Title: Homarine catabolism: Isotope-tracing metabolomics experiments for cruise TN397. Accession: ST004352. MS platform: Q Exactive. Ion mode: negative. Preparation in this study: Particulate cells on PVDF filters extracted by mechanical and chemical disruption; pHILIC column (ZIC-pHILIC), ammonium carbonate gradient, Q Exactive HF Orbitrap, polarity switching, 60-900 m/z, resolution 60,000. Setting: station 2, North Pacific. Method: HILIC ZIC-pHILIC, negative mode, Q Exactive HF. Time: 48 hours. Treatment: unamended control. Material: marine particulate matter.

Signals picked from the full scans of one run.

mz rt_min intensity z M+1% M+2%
191.057 6.25 8.9e4 - - -
187.073 6.25 6.1e4 - - -
141.030 6.25 6.0e4 - - -
134.054 6.25 5.3e4 - - -
135.019 6.25 4.9e4 - - -
116.034 6.25 4.8e4 - - -
90.970 6.29 4.5e4 - - -
92.049 6.32 1.4e5 - - -
98.966 6.32 1.1e5 - - -
214.080 6.32 8.7e4 - - -
154.061 6.32 5.2e4 - - -
172.007 6.33 3.6e5 - - -
61.002 6.36 1.6e5 - - -
61.036 6.36 1.3e5 - - -
213.089 6.36 8.6e4 - - -
93.020 6.36 6.0e4 - - -
108.044 6.36 5.7e4 - - -
116.934 6.36 4.7e4 - - -
176.082 6.39 6.5e4 - - -
151.039 6.39 5.6e4 - - -
196.063 6.39 5.4e4 - - -
165.041 6.41 5.8e4 - - -
98.966 6.44 1.4e5 - - -
111.019 6.47 5.4e5 - - -
61.998 6.48 1.2e5 - - -
135.067 6.53 5.0e5 - - -
90.009 6.53 5.0e5 - - -
175.062 6.53 4.7e5 - - -
172.062 6.53 3.5e5 - - -
146.072 6.53 3.0e5 - - -
149.046 6.53 2.9e5 - - -
173.083 6.53 2.8e5 - - -
202.073 6.53 2.6e5 - - -
200.094 6.53 2.4e5 - - -
225.089 6.53 2.4e5 - - -
161.083 6.53 2.2e5 - - -
160.062 6.53 2.2e5 - - -
133.040 6.53 2.2e5 - - -
133.059 6.53 2.0e5 - - -
184.062 6.53 1.9e5 - - -
187.062 6.53 1.9e5 - - -
119.024 6.53 1.9e5 - - -
190.073 6.53 1.7e5 - - -
158.047 6.53 1.7e5 - - -
117.020 6.53 1.7e5 - - -
174.078 6.53 1.6e5 - - -
179.057 6.53 1.6e5 - - -
185.083 6.53 1.6e5 - - -
216.089 6.53 1.5e5 - - -
204.089 6.53 1.5e5 - - -
94.040 6.53 1.5e5 - - -
178.062 6.53 1.5e5 - - -
154.062 6.53 1.2e5 - - -
94.004 6.53 1.2e5 - - -
199.073 6.53 1.2e5 - - -
183.067 6.53 1.2e5 - - -
158.072 6.53 1.1e5 - - -
203.094 6.53 1.0e5 - - -
139.062 6.53 9.5e4 - - -
201.078 6.53 9.5e4 - - -
228.089 6.53 9.2e4 - - -
211.074 6.53 8.7e4 - - -
132.019 6.53 8.3e4 - - -
193.073 6.53 8.3e4 - - -
187.098 6.53 7.9e4 - - -
110.071 6.53 7.7e4 - - -
151.051 6.53 7.6e4 - - -
150.030 6.53 7.5e4 - - -
143.035 6.53 7.4e4 - - -
176.057 6.53 7.4e4 - - -
243.100 6.53 6.4e4 - - -
141.030 6.53 5.4e4 - - -
123.967 6.53 5.3e4 - - -
149.054 6.53 5.2e4 - - -
308.048 6.53 5.0e4 - - -
160.070 6.53 4.9e4 - - -
80.011 6.55 5.8e4 - - -
251.079 6.56 1.6e5 - - -
107.049 6.56 7.0e4 - - -
243.062 6.58 5.4e5 1 11 -
306.058 6.61 2.8e5 - - -
248.767 6.61 5.7e4 - - -
211.912 6.61 5.2e4 - - -
129.055 6.61 4.9e4 - - -
249.177 6.61 4.7e4 - - -
117.091 6.64 6.4e4 - - -
238.128 6.65 7.7e4 - - -
159.077 6.68 1.5e5 - - -
61.003 6.70 1.5e5 - - -
293.177 6.70 5.0e4 - - -
154.947 6.74 8.7e4 - - -
137.035 6.76 5.7e5 - - -
174.067 6.76 5.5e5 - - -
185.083 6.76 5.4e5 - - -
127.050 6.76 5.4e5 - - -
104.024 6.76 5.1e5 - - -
188.057 6.76 5.0e5 - - -
213.089 6.76 4.9e5 - - -
123.019 6.76 4.8e5 - - -
76.987 6.76 4.7e5 - - -
